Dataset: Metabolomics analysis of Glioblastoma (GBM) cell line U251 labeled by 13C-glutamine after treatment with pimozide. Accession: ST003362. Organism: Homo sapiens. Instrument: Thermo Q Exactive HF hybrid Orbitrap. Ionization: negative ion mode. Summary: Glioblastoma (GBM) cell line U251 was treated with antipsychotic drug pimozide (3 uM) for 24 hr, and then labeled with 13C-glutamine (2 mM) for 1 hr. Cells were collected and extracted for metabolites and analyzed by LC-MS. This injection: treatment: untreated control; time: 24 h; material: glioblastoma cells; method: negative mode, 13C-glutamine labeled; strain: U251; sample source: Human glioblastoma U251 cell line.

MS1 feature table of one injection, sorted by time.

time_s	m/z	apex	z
284	323.014	3.6e5	-
284	336.992	3.4e5	-
284	573.271	3.4e5	1
284	368.999	3.0e5	-
284	389.007	2.3e5	-
284	245.002	2.3e5	-
284	401.007	2.1e5	-
284	262.993	2.0e5	-
284	321.017	1.9e5	-
284	386.986	1.9e5	-
284	292.986	1.8e5	-
284	371.018	1.7e5	-
284	439.003	1.6e5	-
284	238.980	1.6e5	-
284	421.016	1.6e5	-
284	333.019	1.6e5	-
284	281.004	1.6e5	-
284	231.087	1.6e5	-
284	276.992	8.3e5	1
284	291.007	7.3e5	-
284	112.006	5.1e5	-
284	274.995	3.3e5	-
284	351.010	3.1e5	-
284	319.002	3.1e5	-
284	294.983	3.0e5	-
284	273.016	2.9e5	-
284	224.997	2.4e5	-
284	242.988	2.3e5	-
284	289.011	2.2e5	-
284	304.986	2.1e5	-
284	301.011	2.0e5	-
284	212.996	2.0e5	-
284	230.987	1.9e5	-
284	302.990	1.7e5	-
284	139.002	1.7e5	-
284	265.147	1.3e6	1
284	259.001	9.5e5	-
284	244.985	6.2e5	-
284	241.010	5.3e5	-
284	180.989	5.2e5	-
284	257.139	5.0e5	1
284	293.179	3.2e5	-
284	192.989	3.1e5	-
284	115.076	2.7e5	-
284	200.998	2.7e5	-
284	257.005	2.2e5	-
284	269.004	2.1e5	-
284	233.004	2.0e5	-
284	264.992	1.7e5	-
284	146.988	1.5e5	-
284	223.000	1.5e5	-
284	186.999	1.5e5	-
284	226.995	1.2e6	1
284	115.040	9.1e5	1
284	325.184	8.3e5	1
284	311.168	5.4e5	1
284	168.990	4.4e5	-
284	162.999	4.2e5	-
284	187.061	4.0e5	-
284	339.200	2.7e5	-
284	286.995	2.6e5	-
284	142.992	2.5e5	-
284	212.979	2.3e5	-
284	297.153	2.2e5	-
284	128.997	1.9e5	-
284	217.108	1.8e5	-
284	182.009	1.8e5	-
284	206.988	1.8e5	-
284	334.996	1.7e5	-
284	545.027	1.7e5	-
284	101.061	1.6e5	-
284	499.001	1.6e5	-
284	130.993	1.4e6	-
284	194.989	1.2e6	-
284	209.004	8.5e5	-
284	449.007	2.1e5	-
284	513.020	2.0e5	-
284	127.076	1.9e5	-
284	495.032	1.7e5	-
284	236.998	1.6e5	-
284	531.008	1.5e5	-
284	563.018	1.5e5	-
284	171.066	1.0e6	1
284	118.992	7.5e5	-
284	481.013	2.4e5	-
284	254.989	2.0e5	-
284	501.021	1.6e5	-
284	416.999	1.6e5	-
284	147.066	1.5e5	-
285	463.025	2.2e5	-
285	176.998	1.4e6	1
285	431.019	2.1e5	-
285	183.066	3.3e5	-
285	170.987	2.2e5	-
285	317.006	1.8e5	-
285	469.016	1.6e5	-
285	100.961	1.0e6	-
285	92.996	8.2e5	-
285	158.987	3.1e5	-
285	399.011	2.1e5	-
